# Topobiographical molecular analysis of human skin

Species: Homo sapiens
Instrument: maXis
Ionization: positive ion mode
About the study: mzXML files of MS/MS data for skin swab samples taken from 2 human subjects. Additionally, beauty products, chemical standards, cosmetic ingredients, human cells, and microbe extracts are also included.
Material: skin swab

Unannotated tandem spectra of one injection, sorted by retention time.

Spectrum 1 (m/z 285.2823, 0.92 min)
mass	Intensity
89.060	33
93.073	38
96.090	39
101.059	67
103.073	100
109.101	33
111.080	38
111.119	48
115.079	36
117.091	84
121.099	34
123.044	36
123.117	70
125.132	33
131.106	33
139.112	94
139.142	34
140.114	33
145.116	66
159.135	72
167.139	33
172.140	38
173.153	66
177.161	77
187.168	80
192.930	36
195.169	53
201.184	58
215.199	61
217.047	34
219.193	36
229.211	53
243.231	53
247.242	78
265.251	47
267.273	34

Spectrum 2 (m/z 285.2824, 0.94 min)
mass	Intensity
83.981	38
97.101	43
107.083	60
109.099	58
111.116	97
113.098	38
117.088	100
121.099	100
123.116	38
125.095	42
131.109	37
135.117	37
139.105	52
145.119	67
153.126	67
161.109	37
164.159	40
167.139	38
173.149	67
183.115	37
184.117	38
185.165	40
187.164	37
195.171	60
201.183	53
205.197	48
206.256	37
207.137	42
207.962	45
215.202	95
240.230	40
243.223	38
247.235	42
261.244	47
283.016	38
283.258	37

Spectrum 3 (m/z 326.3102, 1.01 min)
mass	Intensity
97.099	7
101.055	6
109.097	5
111.113	6
123.115	10
126.133	5
130.118	5
135.128	6
137.132	7
143.107	6
145.126	5
155.040	5
159.137	13
166.996	6
177.167	5
192.163	7
193.196	4
194.089	5
201.188	5
205.184	5
215.197	6
220.219	6
227.021	6
233.195	5
247.236	7
248.923	6
265.244	5
267.267	22
269.080	6
269.273	6
282.123	5
285.276	100
286.279	30
303.287	56
304.287	5
326.306	6

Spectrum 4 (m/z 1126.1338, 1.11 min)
mass	Intensity
132.083	9
144.081	5
146.057	29
146.083	8
147.064	8
159.088	9
187.989	8
188.069	100
189.074	29
205.096	84
206.096	17
227.077	9
243.058	8
249.068	8
283.119	8
336.076	8
339.932	9
455.220	8
511.040	6
587.182	8
677.968	8
718.088	8
922.011	43
923.025	13
923.599	8

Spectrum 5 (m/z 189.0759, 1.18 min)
mass	Intensity
89.036	3
91.055	3
92.058	3
101.940	3
101.962	5
104.071	3
113.032	3
115.054	21
116.056	9
116.073	3
117.055	17
118.065	28
119.064	14
127.054	3
128.050	3
129.055	3
132.076	3
139.978	4
141.055	3
142.003	3
142.063	13
143.071	17
144.045	3
144.078	15
145.080	5
146.058	100
147.061	11
149.967	4
155.062	3
160.073	2
161.079	2
163.933	3
170.059	8

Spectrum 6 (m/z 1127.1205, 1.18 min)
mass	Intensity
118.063	5
146.062	22
157.082	7
159.089	5
188.068	100
189.074	8
205.097	64
206.096	18
209.079	7
210.083	7
227.081	7
283.016	7
366.004	7
540.936	7
758.552	8
790.991	9
906.537	7
922.013	39
923.014	11
951.627	7
956.632	7
1023.204	7

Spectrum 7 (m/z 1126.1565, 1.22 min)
mass	Intensity
118.061	6
132.991	9
144.081	7
146.056	24
170.056	10
188.070	100
189.070	20
190.074	7
205.095	84
206.098	14
227.076	15
249.058	9
341.033	8
431.969	7
789.013	10
789.983	6
792.451	9
891.467	9
922.008	56
922.234	7
923.021	18
984.154	7
988.807	8

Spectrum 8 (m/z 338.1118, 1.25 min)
mass	Intensity
95.082	44
122.065	60
124.992	56
143.076	49
188.068	86
189.073	100
205.094	98
206.085	51
257.251	49
277.928	47
292.030	49
305.177	49
336.168	40
336.222	51

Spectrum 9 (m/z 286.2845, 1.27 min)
mass	Intensity
89.057	22
95.084	28
97.062	23
97.103	40
103.074	84
111.078	51
111.117	34
125.094	49
131.107	39
135.114	43
139.112	32
153.126	57
157.122	44
158.125	54
159.137	23
163.143	42
167.140	51
173.152	48
175.106	26
177.163	40
181.166	24
183.113	35
187.167	60
188.173	28
195.193	30
199.169	25
201.182	41
202.180	24
211.104	30
215.201	52
219.192	37
229.216	42
265.245	23
268.262	23
284.291	34
286.283	100

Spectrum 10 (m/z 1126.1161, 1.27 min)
mass	Intensity
144.076	6
145.078	6
146.059	11
147.065	7
159.084	6
188.070	100
189.069	19
205.096	92
205.139	7
206.100	13
298.988	8
568.083	7
686.274	6
826.582	6
922.008	37
923.005	9
924.025	4
964.179	8

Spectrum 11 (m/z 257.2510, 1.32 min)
mass	Intensity
95.061	5
95.082	6
97.068	5
103.075	5
107.083	8
109.104	5
111.116	9
117.089	9
121.099	9
123.115	5
125.094	6
131.107	9
135.111	6
139.109	8
139.992	5
140.113	6
145.124	9
149.015	5
149.128	11
151.136	5
153.124	5
159.138	9
161.053	5
163.147	5
173.151	16
187.169	11
195.168	5
201.186	5
218.861	5
219.203	8
220.092	5
233.043	5
237.223	5
238.157	5
239.094	6
257.248	100

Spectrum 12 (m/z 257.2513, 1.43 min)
mass	Intensity
95.083	36
95.986	14
101.058	31
103.074	100
107.086	14
109.097	17
110.076	14
115.072	13
117.090	23
123.116	21
125.054	13
125.132	13
129.104	14
131.105	38
135.116	29
139.109	23
145.118	16
149.128	22
153.128	21
159.137	19
160.983	14
167.143	18
171.085	14
173.154	42
182.977	17
183.171	14
185.162	15
187.166	25
205.177	16
213.918	14
214.029	14
215.035	14
215.198	16
227.126	15
240.147	14
255.192	14

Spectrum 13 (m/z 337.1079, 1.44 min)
mass	Intensity
95.061	6
96.064	6
105.071	7
120.082	6
141.118	7
175.037	7
188.077	7
293.087	6
299.287	5
317.291	6
318.092	6
320.123	6
326.210	7
333.224	6
334.143	6
337.105	100

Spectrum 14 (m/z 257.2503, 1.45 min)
mass	Intensity
101.061	28
103.076	43
104.077	29
107.084	33
110.101	26
111.077	28
115.077	59
117.089	57
120.949	26
121.100	29
125.097	51
125.127	26
129.088	28
130.981	29
131.106	51
135.117	28
145.122	28
149.133	53
151.144	25
153.125	41
156.069	30
157.079	28
159.135	39
163.070	26
163.140	30
173.152	100
180.091	32
188.180	33
195.179	26
199.132	38
201.186	50
216.206	26
219.212	49
220.219	30
239.063	29
255.223	30

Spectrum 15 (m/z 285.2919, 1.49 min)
mass	Intensity
93.071	47
95.082	79
103.074	100
106.064	53
107.082	43
117.091	45
121.100	43
125.093	85
129.086	40
133.115	40
135.047	47
135.115	45
145.116	40
149.127	40
153.125	40
156.072	49
159.147	94
163.147	68
173.148	49
177.157	34
179.178	43
181.153	45
185.159	62
187.166	45
191.180	45
195.171	77
201.183	43
205.193	60
215.197	79
229.122	32
229.216	64
233.204	40
245.042	53
265.255	60
283.147	51

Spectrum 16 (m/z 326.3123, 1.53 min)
mass	Intensity
95.088	5
109.102	5
120.052	5
121.082	5
131.103	4
142.164	5
145.126	7
153.125	6
163.124	5
164.993	5
165.161	3
181.158	8
188.169	6
201.186	4
242.092	5
267.265	16
283.026	5
285.277	100
286.279	13
291.046	5
299.092	6
303.289	13
304.294	9
305.297	4
307.131	6
324.172	4

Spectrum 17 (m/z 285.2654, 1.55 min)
mass	Intensity
93.073	37
97.100	50
101.061	26
103.077	100
109.104	37
111.079	34
111.113	37
117.090	40
121.098	28
125.098	28
131.104	32
132.108	37
135.115	72
143.112	37
146.021	38
153.128	32
155.134	31
159.136	54
160.141	43
165.162	28
173.151	28
183.112	28
185.048	28
195.177	31
201.187	32
202.179	32
210.190	29
215.196	29
223.202	34
229.215	40
230.217	53
243.232	26
244.235	35
260.973	32
265.258	47
268.254	38

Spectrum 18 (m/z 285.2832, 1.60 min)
mass	Intensity
95.080	32
97.068	22
97.103	21
101.059	22
103.073	100
104.079	23
109.102	22
111.078	29
115.073	53
119.050	23
121.100	32
125.095	20
131.108	32
135.115	47
137.132	26
139.111	50
143.114	25
149.134	26
153.128	29
154.132	24
155.077	22
159.135	23
163.144	41
164.154	21
167.144	33
173.150	23
174.158	23
177.165	28
187.169	31
191.181	25
201.182	50
215.203	33
229.081	21
229.114	30
247.238	66
265.252	38

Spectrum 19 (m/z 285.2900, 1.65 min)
mass	Intensity
97.068	51
97.099	44
101.058	80
103.075	42
111.083	87
111.115	35
115.077	38
117.092	44
125.095	35
129.869	36
135.115	69
145.118	42
149.127	36
153.128	56
159.139	93
167.143	45
167.174	44
171.114	44
173.150	100
178.163	36
187.169	44
199.174	45
201.181	38
215.194	53
216.204	42
217.074	38
219.203	44
223.206	67
229.215	36
243.227	65
247.239	64
256.079	36
268.266	45
283.119	38
283.151	62
283.260	40

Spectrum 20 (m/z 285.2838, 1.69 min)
mass	Intensity
99.080	38
101.060	78
103.075	100
109.096	34
111.119	35
115.087	35
117.092	57
121.097	51
123.111	37
126.104	38
131.111	31
135.115	49
145.124	37
151.149	38
153.127	60
153.157	34
157.122	38
163.146	50
165.164	51
173.148	43
177.165	47
181.161	32
187.169	51
191.181	34
200.068	34
201.185	46
202.188	32
209.193	51
211.035	31
219.194	32
229.112	40
229.209	32
243.233	66
247.243	54
265.252	53
266.263	31

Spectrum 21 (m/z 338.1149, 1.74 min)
mass	Intensity
181.079	46
182.082	26
183.096	100
195.964	31
203.114	38
206.091	33
261.137	34
263.052	31
294.236	31
299.071	31
299.326	36
335.190	43
336.179	23

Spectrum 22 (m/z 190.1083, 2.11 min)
mass	Intensity
111.056	3
116.049	5
118.086	9
123.114	3
128.069	3
144.101	100
145.102	13
147.046	5
147.082	4
153.093	4
154.047	4
167.973	4
170.058	5
172.097	11
172.966	5
187.058	4
187.120	4
188.068	7
190.108	4

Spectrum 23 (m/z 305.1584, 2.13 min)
mass	Intensity
94.040	21
107.047	5
119.054	7
122.036	20
123.042	5
137.059	43
138.065	5
139.063	5
140.067	5
151.040	4
153.068	4
159.079	5
169.073	6
177.042	5
188.055	5
189.054	4
207.143	5
221.046	5
241.084	6
243.058	6
263.926	5
273.107	9
285.277	5
286.281	4
303.081	3
303.279	5
305.156	100

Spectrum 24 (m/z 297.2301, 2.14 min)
mass	Intensity
103.956	8
107.084	7
112.045	11
113.132	7
117.090	12
123.114	7
131.106	22
133.082	7
135.117	7
136.074	21
137.134	8
145.114	8
149.116	41
154.084	8
157.129	8
174.100	8
175.088	7
177.120	7
194.070	8
197.129	8
204.107	9
210.998	8
216.085	9
221.225	7
226.091	10
235.048	7
237.223	9
239.232	14
249.156	7
252.111	7
257.246	100
258.243	9
275.254	24
275.306	9
283.175	13
295.121	8

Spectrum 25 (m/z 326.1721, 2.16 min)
mass	Intensity
109.097	6
125.097	18
137.139	7
151.088	6
156.074	6
163.043	7
165.165	8
168.094	8
168.121	10
181.140	9
201.187	8
209.116	7
237.076	8
249.249	5
262.150	7
263.897	7
267.267	24
268.275	6
269.267	6
277.081	6
280.161	7
281.073	7
281.173	4
283.146	8
284.268	6
285.276	100
286.061	6
286.282	19
303.246	6
303.287	28
324.142	6
326.173	39

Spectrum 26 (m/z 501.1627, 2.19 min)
mass	Intensity
114.098	5
137.061	10
147.041	5
185.078	6
189.054	5
225.078	5
225.111	6
251.130	7
267.176	5
283.072	5
298.167	5
299.140	7
301.089	6
303.122	6
317.093	5
320.092	5
377.225	7
381.939	7
399.831	6
441.250	5
441.286	4
443.169	5
456.243	5
472.251	6
490.237	5
499.167	5
501.156	100

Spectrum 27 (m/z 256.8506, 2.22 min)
mass	Intensity
93.886	37
95.084	41
97.103	41
99.040	35
103.072	31
103.092	48
105.037	39
107.080	35
124.988	35
130.050	41
133.060	37
153.019	41
169.117	44
173.154	35
174.094	48
185.146	37
193.138	37
195.913	54
201.186	39
211.058	39
219.206	70
220.054	37
237.221	35
239.133	39
243.131	35
245.117	35
245.210	41
252.139	43
255.119	37
255.230	39
256.849	100

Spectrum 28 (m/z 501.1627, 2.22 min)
mass	Intensity
115.002	5
133.056	7
155.030	5
185.079	10
196.103	5
241.149	5
243.134	10
244.141	6
248.121	7
257.097	7
269.139	5
283.147	7
285.150	6
327.144	6
329.103	6
344.127	5
351.096	5
357.255	5
377.654	6
411.709	7
439.152	6
443.296	5
481.215	6
495.228	5
498.166	6
498.727	5
499.191	5
499.245	5
499.298	5
501.156	100

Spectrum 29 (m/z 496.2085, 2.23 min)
mass	Intensity
113.057	6
115.085	7
116.073	7
125.053	6
127.054	6
132.076	7
134.034	7
139.035	10
145.064	7
153.052	22
154.061	18
155.095	7
170.057	21
171.099	7
175.058	6
176.971	10
178.054	7
179.026	6
185.079	100
186.085	17
207.056	7
217.109	7
218.993	7
221.079	6
241.137	8
257.104	8
263.088	7
277.093	7
279.152	7
281.096	7
282.108	10
289.109	6
311.120	8
317.115	12
347.133	16
406.145	7

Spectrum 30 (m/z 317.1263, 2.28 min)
mass	Intensity
105.033	10
107.045	10
123.045	11
133.028	17
149.057	29
152.044	10
153.052	14
163.037	10
167.069	28
171.098	38
177.047	11
179.032	16
182.055	16
183.065	11
184.068	16
185.079	16
188.103	9
189.055	9
194.056	61
195.061	21
197.079	78
198.081	11
203.073	10
205.046	17
209.079	100
219.102	14
223.092	14
227.090	30
235.092	18
251.090	33
253.111	10
263.090	59
264.095	19
281.100	47
282.102	11
299.105	17

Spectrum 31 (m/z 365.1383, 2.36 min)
mass	Intensity
97.062	5
103.051	5
120.080	5
135.079	5
137.090	5
139.053	11
151.107	5
176.107	6
177.100	5
202.148	6
236.091	5
247.091	5
280.123	6
298.122	5
299.043	5
342.131	5
345.102	6
345.133	5
345.700	5
365.135	100

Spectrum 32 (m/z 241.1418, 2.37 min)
mass	Intensity
105.073	7
108.082	7
111.079	7
115.051	6
125.094	6
127.039	6
127.074	13
129.062	5
132.101	38
133.105	5
147.080	8
149.093	7
158.073	8
163.070	6
163.109	6
172.065	6
183.101	5
193.127	6
197.039	8
197.126	56
198.132	5
202.966	7
207.138	5
223.109	11
225.082	6
225.153	7
239.087	15
241.141	100

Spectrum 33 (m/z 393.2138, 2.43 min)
mass	Intensity
112.037	24
135.088	26
138.984	27
167.984	28
181.043	24
195.090	28
207.102	32
209.076	100
219.043	26
253.144	28
299.115	26
301.210	24
310.157	29
315.089	27
321.167	26
326.178	26
344.231	29
356.143	24
361.102	24
369.148	28
370.969	29
373.147	27
377.190	26
390.174	26
391.148	40

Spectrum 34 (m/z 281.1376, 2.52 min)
mass	Intensity
96.089	61
101.057	65
125.128	87
135.113	71
136.077	71
144.096	61
150.036	61
154.064	94
165.055	61
193.066	71
203.020	68
214.926	77
221.070	65
235.084	74
238.131	100
247.138	74
263.103	68
265.136	100
266.139	58
272.998	71
279.093	45
279.117	58

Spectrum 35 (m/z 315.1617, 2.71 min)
mass	Intensity
97.038	9
102.087	7
105.032	13
107.049	21
108.024	9
117.070	9
120.081	13
128.060	11
131.049	12
149.059	42
149.100	7
150.063	7
153.068	8
173.091	7
184.997	8
190.003	8
191.087	12
199.075	12
211.073	46
215.051	10
225.089	24
227.075	9
236.103	8
237.036	8
237.090	23
238.096	10
239.143	8
241.083	13
247.126	9
259.109	8
263.121	9
279.135	100
280.141	21
281.136	10
295.126	16
312.184	9

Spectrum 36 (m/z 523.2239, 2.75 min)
mass	Intensity
113.072	8
117.103	11
129.102	7
133.085	20
138.114	9
151.073	7
175.070	7
177.110	32
189.090	8
199.062	8
207.114	7
219.100	36
220.102	8
221.139	14
222.145	7
263.145	7
266.172	7
276.101	7
281.131	8
283.151	7
295.149	7
306.213	7
309.186	8
314.080	7
327.207	9
343.107	7
415.246	12
459.278	11
460.239	7
461.229	7
503.306	100
504.304	42
505.304	9
520.329	71
520.677	7
521.337	33

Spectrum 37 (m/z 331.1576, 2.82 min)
mass	Intensity
105.030	16
122.034	12
137.056	30
138.066	17
141.069	18
149.057	94
151.075	100
153.068	15
157.064	12
158.069	20
163.077	16
165.090	11
167.071	18
168.057	13
177.071	16
181.063	12
187.072	15
189.087	23
195.075	15
197.057	20
207.101	21
209.116	17
211.071	13
219.078	18
226.088	18
241.087	12
253.085	21
253.122	13
255.097	25
256.108	15
285.111	46
287.126	45
288.135	22
295.193	12
313.143	29
314.143	16

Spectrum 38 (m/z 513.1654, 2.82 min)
mass	Intensity
91.055	5
93.044	5
111.041	4
115.959	4
125.019	4
125.060	5
137.025	5
137.061	9
139.041	5
140.043	9
145.054	5
149.059	4
153.056	15
167.068	5
171.066	5
181.048	100
182.051	24
183.053	5
197.143	4
199.057	17
200.064	5
240.057	5
241.057	4
253.084	5
265.093	5
268.158	4
277.054	4
313.073	5
325.088	7
326.104	5
343.102	42
344.112	6
391.113	4
403.145	6
407.095	4
479.790	6

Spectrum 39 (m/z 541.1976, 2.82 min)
mass	Intensity
133.988	6
143.071	6
180.971	6
181.048	100
182.052	8
193.088	6
194.092	6
195.080	6
198.129	6
199.060	9
199.098	11
223.092	10
227.110	6
241.071	6
249.083	6
249.111	6
283.151	13
283.180	6
285.080	6
289.107	8
295.128	7
296.169	6
303.169	7
307.114	13
313.143	6
325.091	11
326.110	6
331.154	30
332.147	13
333.127	6
343.098	27
344.103	8
467.115	6
489.498	6
498.605	6
530.610	8

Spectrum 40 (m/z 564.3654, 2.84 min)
mass	Intensity
133.086	12
145.025	4
159.114	4
175.099	6
177.112	15
181.048	4
187.042	4
199.983	5
219.123	4
221.141	6
222.129	4
239.159	4
251.124	4
263.071	5
265.139	10
265.166	16
283.159	6
293.139	4
307.151	11
309.193	9
310.182	4
310.213	4
337.107	4
381.035	4
387.153	5
397.237	6
398.250	4
441.259	5
459.289	6
503.303	6
515.474	5
547.202	6
547.332	74
548.338	24
549.344	10
564.359	100
